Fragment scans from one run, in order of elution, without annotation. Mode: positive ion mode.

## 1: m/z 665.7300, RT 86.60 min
#M/Z,Abund
609.4510,100
647.8077,74
646.8163,56
648.7318,29
608.4869,22
352.3841,22
353.4175,19
553.4128,12
630.6084,10
552.4417,7
610.4490,6
605.4713,5
607.4537,5
649.5673,4
311.3261,4
483.4763,3
437.2216,3

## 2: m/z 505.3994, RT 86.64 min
#M/Z,Abund
487.4476,100
497.0489,25
488.4402,20
447.3999,18
445.4506,17
283.1778,15
469.4019,11
417.1236,11
459.3958,10
281.1184,9
443.2005,8
475.5209,6
282.0700,6
420.3028,6
496.2511,5
355.2070,5
389.4041,5
403.4628,4
311.3321,4
183.2046,4
407.4663,4
446.7089,4
448.1865,4
449.3358,4
405.4405,4
391.3165,4
427.4302,4
419.2521,4
470.3449,4
321.3873,4
489.2238,4
223.0936,4
401.1448,4
435.6541,3
252.1431,3
300.1405,3

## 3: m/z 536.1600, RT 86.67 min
#M/Z,Abund
299.0612,100
281.0506,60
415.0358,58
149.0446,43
476.8695,33
359.0278,14
417.8564,13
503.1070,11
167.0551,11
344.9757,10
221.0839,10
223.0631,9
341.0170,9
239.0945,6
320.9185,4
451.8620,4
358.8431,3
322.9138,3
297.0824,3
326.9649,3
147.0651,3
433.8518,2
434.8600,2
225.0423,2

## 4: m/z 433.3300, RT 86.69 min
#M/Z,Abund
98.9840,100
210.9497,35
208.9525,27
320.9184,6
322.9148,5
212.9461,4
149.0231,4

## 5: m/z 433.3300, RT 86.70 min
#M/Z,Abund
320.9673,100
322.9630,76
415.4025,36
275.1817,34
289.1237,31
141.1864,27
416.4196,26
318.9970,13
210.9632,13
149.1010,11
293.2912,11
321.9961,8
307.2746,8
397.2112,7
373.2726,7
209.0004,7
99.0450,6
375.4203,6
345.1970,4
324.0146,4
346.1750,3
398.4153,3
154.1302,3
320.0437,3
251.2618,2
348.2906,2
374.1023,2

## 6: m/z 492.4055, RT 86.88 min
#M/Z,Abund
447.3917,100
474.4217,71
475.3782,33
433.2861,16
432.2462,15
457.4427,14
448.2120,12
434.2882,11
343.2168,11
407.3461,8
446.4039,8
483.6709,7
390.2638,6
325.3000,5
456.4189,4
418.2081,4
405.4157,4
322.9645,4
319.0048,4
404.3257,4
451.1273,4
222.1761,4
393.3090,3
384.3549,3
391.4357,3
361.2900,3
439.4188,3
471.8435,3
401.3746,3
344.2162,3
380.3493,3
289.2422,3
484.4468,3
417.4418,3
153.1908,3
374.4521,3

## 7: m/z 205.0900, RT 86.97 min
#M/Z,Abund
148.9735,100
187.1357,85
163.0837,39
145.1304,33
188.0957,27
177.1536,25
121.1377,20
164.0291,16
109.0821,15
135.0899,13
141.1774,12
133.0259,9
143.1643,9
161.1691,6
147.0876,5
83.1108,3
119.0398,3

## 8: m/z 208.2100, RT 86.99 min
#M/Z,Abund
166.1585,100

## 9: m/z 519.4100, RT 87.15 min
#M/Z,Abund
501.5301,100
459.3002,32
461.2893,20
281.0538,20
503.3326,17
502.5289,9
462.2917,8
475.2467,6
434.1371,6
477.3785,6
389.1857,6
443.7209,5
473.4591,5
193.1931,5
401.0362,5
456.3086,5
484.2119,5
492.4523,5
457.3108,4
375.4234,4
453.9903,4
379.3459,4
435.4406,4
476.4082,4
217.1373,4
391.3646,4
297.2466,4
361.2847,3
376.1795,3
430.3003,3
445.5205,3
417.8566,3
239.1734,3
333.3039,3
410.3802,3
357.3858,3

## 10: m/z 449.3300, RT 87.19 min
#M/Z,Abund
431.3876,100
291.1659,65
141.0740,55
290.1733,53
142.1425,39
309.2726,24
289.2404,22
432.3586,21
308.2669,18
391.3528,17
433.1688,17
413.4814,12
143.1794,10
307.2913,10
151.1174,8
414.3228,7
288.2116,7
406.3045,6
277.1528,6
148.9578,6
347.3548,5
367.2613,5
375.2629,5
403.4450,4
393.1757,4
392.2582,4
337.3318,4
361.3280,4
369.4335,4
255.1457,4
376.1920,4
349.2294,4
139.1789,3
323.2441,3
299.1933,3
350.4068,3

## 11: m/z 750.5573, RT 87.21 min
#M/Z,Abund
732.6652,100
390.4069,63
733.7808,56
364.3566,46
387.1506,38
626.7653,38
652.7007,30
392.4708,24
609.6347,24
706.5796,18
361.3881,16
690.5186,15
663.4891,14
691.4847,12
407.0716,12
654.5183,12
714.3870,12
619.5901,11
633.0739,11
578.6479,11
665.4552,10
692.9832,10
637.0711,9
707.8745,9
720.0160,9
662.4681,8
383.1126,8
600.4362,8
721.2668,8
402.2548,7
503.5218,7
184.1531,7
413.5026,7
414.2832,7
704.5004,7
708.7373,6

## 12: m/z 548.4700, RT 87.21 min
#M/Z,Abund
133.0851,100
305.1379,63
126.0182,61
120.9464,59
261.2123,55
317.7985,55
229.8750,55
188.1201,53
370.0245,53
212.9711,53
436.4359,52
106.8938,51
311.1128,50
104.0172,45

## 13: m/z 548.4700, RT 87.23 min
#M/Z,Abund
531.5195,100
530.4484,75
475.5511,66
489.3824,19
488.4111,16
471.4553,12
463.4068,12
306.2623,11
513.3323,11
490.4888,10
504.2592,9
461.3551,9
491.3544,9
539.3724,8
460.4620,8
422.8062,8
503.2840,6
361.2166,6
525.4343,6
379.2454,6
436.6967,6
540.1362,5
512.2803,5
305.2319,5
418.3466,5
529.5458,4
464.5468,4
419.3701,4
492.5953,4
295.3114,4
487.5514,4
433.8034,4
380.3834,3
362.1674,3
506.3167,3
495.4080,3

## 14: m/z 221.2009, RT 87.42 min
#M/Z,Abund
203.0929,100
161.0633,21
163.1488,19
118.1156,16
165.1191,14
175.1761,13
204.1273,13
193.1599,13
137.1053,10
180.0390,9
164.1708,8
109.1211,8
178.0966,7
177.1910,6
161.9653,5
104.0620,4
136.1500,4
149.1427,4
105.0360,4
103.1310,3
135.1302,3
147.1286,3
125.0832,3
119.0317,3
206.1748,2
165.8389,2

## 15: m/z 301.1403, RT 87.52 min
#M/Z,Abund
283.3270,100
241.1601,42
255.3196,26
245.1794,24
242.0259,19
231.1970,17
257.2540,15
210.2058,12
266.2755,11
239.1046,11
243.1917,10
259.0447,10
187.0986,10
153.1003,9
213.1843,9
228.1664,9
237.1840,8
189.2445,8
163.1097,7
215.1699,7
253.2154,7
175.1037,7
183.1676,6
201.1236,6
170.9673,6
273.2632,5
223.1250,5
121.0150,5
191.1920,4
156.0511,4
89.9882,4
185.2321,3
104.0902,3
271.2959,3
203.2056,3
149.1528,2

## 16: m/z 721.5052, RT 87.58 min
#M/Z,Abund
703.7528,100
704.6780,80
703.1288,78
661.3368,65
595.6082,61
606.7001,60
184.0465,56
636.3953,30
647.6190,24
580.7165,23
479.3450,22
637.3815,20
597.5107,20
533.5173,20
603.0357,18
663.7195,18
572.2429,15
662.7292,14
486.9042,14
283.2508,14
547.6752,14
644.6969,13
677.2964,13
571.4386,12
185.0379,12
489.9384,12
373.4222,12
705.6366,11
605.8077,11
353.2984,11
617.4645,11
691.5430,10
449.4206,10
594.5101,10
634.8764,10
519.9607,10

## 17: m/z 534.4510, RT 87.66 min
#M/Z,Abund
516.5195,100
517.4089,55
525.7261,29
473.6912,18
385.3739,15
416.0773,14
499.3690,14
296.3704,14
476.4234,13
449.3236,10
450.2035,10
477.4058,9
518.6556,9
379.3612,8
373.3160,7
526.4619,7
498.3607,7
490.5136,7
452.3662,7
367.3338,6
471.3103,6
417.3864,6
446.6747,6
472.7863,6
447.5034,5
505.3002,5
492.5537,5
422.4492,5
403.2876,5
277.1979,4
255.2568,4
413.4391,4
506.6960,4
384.4418,4
458.3936,4
430.3295,4

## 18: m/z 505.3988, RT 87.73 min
#M/Z,Abund
487.4669,100
488.4126,32
447.2552,22
445.4066,22
417.1919,18
497.1978,17
283.1520,13
489.2321,12
461.4887,12
281.1256,11
469.5268,10
459.5204,10
221.1625,10
448.7187,9
355.2018,8
427.2640,8
361.2596,7
421.2073,7
282.1541,5
223.1775,5
433.4612,5
434.4420,4
402.8595,4
351.8635,4
413.2802,4
295.3206,4
470.3665,4
365.1995,3
123.1357,3
363.3208,3
239.1301,3
343.1773,3
415.3565,3
183.1339,3
375.4221,3
387.2116,3

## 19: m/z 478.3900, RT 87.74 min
#M/Z,Abund
419.8514,100
322.9139,31
360.8379,27
418.8549,18
304.9029,13
437.8634,5
263.9018,3
359.8413,2

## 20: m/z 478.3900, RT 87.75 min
#M/Z,Abund
460.4216,100
461.3748,55
433.4143,18
419.2641,18
417.6544,14
418.4662,13
420.4614,13
462.0949,12
436.5099,10
443.4451,7
442.4305,6
320.7349,6
415.3008,6
392.1495,6
404.4612,5
301.1629,5
434.5184,5
235.2458,5
295.3263,5
431.4951,5
390.7381,5
361.2754,4
444.8207,4
229.2472,4
304.3436,4
393.3077,4
432.4529,4
387.4348,4
338.4003,4
470.5136,4
250.1649,4
425.4025,4
449.7383,3
277.3042,3
421.4946,3
437.3041,3

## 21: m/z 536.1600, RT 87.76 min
#M/Z,Abund
299.0610,100
281.0505,63
415.0356,57
476.8692,44
149.0445,44
417.8560,17
359.0277,15
167.0551,12
503.1065,12
344.9756,12
221.0838,10
223.0630,10
341.0169,9
320.9186,7
239.0943,6
451.8619,6
358.8433,4
322.9140,4
434.8587,3
147.0653,3
326.9647,3
302.9077,3
297.0818,3
433.8513,2
225.0427,2

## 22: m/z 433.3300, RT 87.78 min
#M/Z,Abund
98.9840,100
210.9497,34
208.9525,26
320.9181,8
322.9167,5
212.9466,5
149.0234,3

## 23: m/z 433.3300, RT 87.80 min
#M/Z,Abund
320.9476,100
322.9221,75
289.0852,45
275.0975,40
416.3432,31
141.0604,29
127.0117,27
415.3469,25
318.8646,17
85.0703,17
307.1953,14
211.0145,14
293.2242,14
99.0988,11
149.0008,11
373.4619,8
321.9881,8
208.9700,8
345.3317,6
154.1212,5
375.2956,5
323.9077,4
155.1510,4
397.4576,4
332.0429,4
348.2943,4
320.0550,3
343.1319,3
395.2611,3
390.1769,2
387.4440,2
249.1865,2
357.2928,2
283.2074,2

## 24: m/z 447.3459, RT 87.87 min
#M/Z,Abund
289.1058,100
141.1038,70
307.1970,33
85.1057,20
99.0974,16
149.0160,7
431.1396,5
429.3708,3

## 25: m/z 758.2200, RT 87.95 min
#M/Z,Abund
184.0729,100
299.0608,34
359.0275,21
281.0503,20
415.0350,19
355.0688,16
149.0444,15
429.0880,12
221.0837,12
341.0168,11
225.0424,8
239.0939,7
503.1064,5
167.0551,4
344.9756,3
285.0085,3

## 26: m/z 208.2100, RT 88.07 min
#M/Z,Abund
166.1583,100
138.1274,77
206.1903,73

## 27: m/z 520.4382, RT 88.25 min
#M/Z,Abund
503.3731,100
502.4712,50
371.2645,14
460.2615,12
461.3242,7
282.2351,7
462.3840,6
485.4695,6
484.4914,5
504.3502,5
389.1531,5
463.1565,4
510.8062,4
488.3357,4
435.1709,4
475.3689,4
476.3394,3
474.5501,3
353.2170,3
394.4055,3
512.2875,3
280.1940,3
447.4737,3
214.1231,2
407.3407,2
448.3084,2
350.3256,2
433.3609,2
355.2550,2
477.5528,2
357.2784,2

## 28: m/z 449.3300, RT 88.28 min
#M/Z,Abund
431.4004,100
291.2498,62
290.1946,58
142.1391,29
432.2806,25
289.2326,22
433.2366,21
309.3376,20
308.2501,15
391.3892,13
389.2242,12
307.2525,10
393.3199,8
375.2190,7
337.3589,6
413.3235,5
407.3821,5
239.2938,5
295.2715,5
414.3583,5
390.2464,5
347.4019,4
333.3644,4
275.1876,4
168.0902,4
364.2303,4
385.4081,4
440.3072,3
430.2546,3
221.2820,3
420.4777,3
359.3944,3
392.0617,3
165.1354,3
167.0989,3
181.2078,3

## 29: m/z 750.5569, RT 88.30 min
#M/Z,Abund
732.8281,100
364.3477,91
390.3550,76
387.3333,59
626.7690,58
733.7327,42
652.8236,42
674.2422,36
392.4813,34
665.4155,32
690.6952,31
609.7449,28
714.6385,19
707.7046,19
676.6230,16
693.6233,15
483.5079,14
587.0782,12
692.8478,12
706.4968,11
618.7449,11
656.9117,11
636.7410,10
600.3417,10
413.2719,10
691.6885,10
580.7611,9
674.9817,9
601.4023,9
662.6442,9
645.0168,8
590.9329,8
335.4094,8
715.5710,8
608.7869,8
679.3445,8

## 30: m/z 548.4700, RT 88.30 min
#M/Z,Abund
133.0855,100
120.9948,90
356.2520,70
540.2152,59
317.1128,58
392.3150,58
150.8917,58
399.4281,51
274.8187,51

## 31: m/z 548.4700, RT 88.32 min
#M/Z,Abund
531.4211,100
530.3805,84
475.3672,76
490.4934,22
489.3060,19
539.7457,19
471.2339,18
488.3370,17
463.2480,16
502.3962,12
362.2726,11
473.6528,11
264.1793,10
385.3803,10
505.4147,9
472.4120,9
503.8653,9
504.5493,8
361.3471,8
487.3271,8
506.4012,8
460.4540,7
513.5092,7
532.6208,7
418.1162,7
492.5570,7
305.2965,7
485.2639,6
281.8506,6
512.6136,6
445.0124,5
390.1911,5
464.4182,5
321.2776,5
486.3802,5
497.2500,5

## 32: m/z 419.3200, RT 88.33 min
#M/Z,Abund
360.8379,100
149.0228,32
419.3146,8
359.8345,4
378.8480,4
377.8400,3
335.8291,2

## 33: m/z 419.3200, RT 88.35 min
#M/Z,Abund
275.1092,100
127.0401,49
401.3440,47
293.1640,30
148.9614,25
85.0545,20
359.0862,13
402.3456,11
363.1467,7
261.1066,7
383.4248,6
360.9994,6
274.0854,6
289.3579,6
373.3082,4
331.3056,3
334.2904,3
410.8732,3
375.3091,3
141.1557,3
374.2756,3
321.2956,3
403.2611,2
347.3406,2
357.3901,2
376.2074,2

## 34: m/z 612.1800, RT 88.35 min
#M/Z,Abund
357.0665,100
355.0691,63
356.0694,39
285.0089,39
149.0445,32
221.0838,32
287.0062,27
299.0609,22
239.0945,21
301.0581,20
402.9808,15
286.0091,13
281.0505,12
420.9913,11
223.0805,11
241.0915,11
417.0341,11
283.0478,10
300.0613,10
222.0841,9
167.0551,9
346.9732,5
282.0494,5
151.0415,5
283.2618,5
240.0954,5
401.9821,5
400.9811,5
418.9951,4
268.9955,4
357.1504,4
225.0422,4
419.9947,4
416.0355,4
344.9757,4
593.6674,3

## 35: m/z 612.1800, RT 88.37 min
#M/Z,Abund
357.0807,100
355.0938,63
356.0869,42
579.1863,12
595.4346,12
594.4971,9
221.1068,6
593.7009,6
283.1376,5
373.0947,5
281.1555,5
358.0579,3
267.0372,3
223.1794,3
372.2976,2
222.0381,2
371.1825,2

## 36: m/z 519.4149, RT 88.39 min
#M/Z,Abund
501.4312,100
459.4281,25
502.3063,24
461.2953,23
281.1750,21
503.1672,19
484.2364,10
460.3503,9
462.3854,9
483.5088,9
445.3380,8
477.3494,8
510.1874,7
375.3144,7
401.4018,6
511.3777,6
437.1750,6
357.2878,5
458.4971,5
419.2999,5
490.3172,5
474.5015,5
283.2269,4
249.1682,4
416.4771,4
457.7359,4
443.4453,4
373.2203,4
389.4678,3
217.0550,3
442.7694,3
311.2170,3
376.1694,3
211.0386,3
355.7814,3
475.6716,3

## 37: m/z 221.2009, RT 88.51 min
#M/Z,Abund
203.1821,100
163.2062,33
161.1422,24
165.1316,22
204.2553,12
133.1381,11
175.1781,11
177.9445,9
180.0480,9
135.0887,9
194.1863,6
136.1099,6
121.0636,5
205.2174,5
179.2255,5
162.0758,4
149.0926,4
142.9133,4
185.0042,4
126.8677,3
147.0678,3
111.1077,3
99.0612,3
106.9915,3
104.9264,2
80.9567,2
183.1242,2

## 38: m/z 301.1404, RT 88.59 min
#M/Z,Abund
283.3127,100
240.2812,82
243.2061,51
241.1819,45
284.2332,44
245.1475,26
265.2143,23
256.2251,21
179.1211,17
239.2917,17
70.0861,16
247.1626,15
259.1187,15
156.0088,14
255.2534,14
257.2497,13
213.1857,11
286.1342,10
241.9834,10
229.1469,10
51.9584,9
161.1911,8
214.2319,8
202.1526,8
116.0137,8
225.2753,7
189.1547,7
274.0314,6
181.1909,5
223.0802,5
129.0609,3
167.0295,3
157.1936,2

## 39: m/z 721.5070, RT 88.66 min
#M/Z,Abund
184.0729,100
185.0762,9
437.1991,5
239.0899,5
198.1088,4
253.7543,4
255.1651,4
151.8315,4
635.6440,4
405.1417,4
192.0094,4
134.0581,4
449.3488,4
425.0109,4
312.0935,4
316.9494,4
662.7843,3

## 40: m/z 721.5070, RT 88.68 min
#M/Z,Abund
703.7596,100
704.6718,87
661.5853,54
705.5903,52
702.9468,40
184.0666,36
686.7830,35
533.4677,30
662.5359,28
595.4843,28
685.6898,24
606.6872,23
620.1702,21
646.2909,21
437.3465,18
597.6371,18
491.5563,17
663.4753,17
660.8580,17
668.8976,17
678.6658,16
185.1113,15
637.4142,15
451.3334,15
659.7358,15
665.5140,14
636.2500,14
623.6224,14
596.4614,14
572.4648,14
691.3855,12
580.6700,12
351.3350,12
664.6729,11
387.2858,11
605.5818,11

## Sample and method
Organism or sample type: Homo sapiens
MS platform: LTQ Orbitrap Velos
Method: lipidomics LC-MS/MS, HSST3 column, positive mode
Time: 48 h
Material: primary lung fibroblasts
Treatment: icMERS-CoV infection
Project: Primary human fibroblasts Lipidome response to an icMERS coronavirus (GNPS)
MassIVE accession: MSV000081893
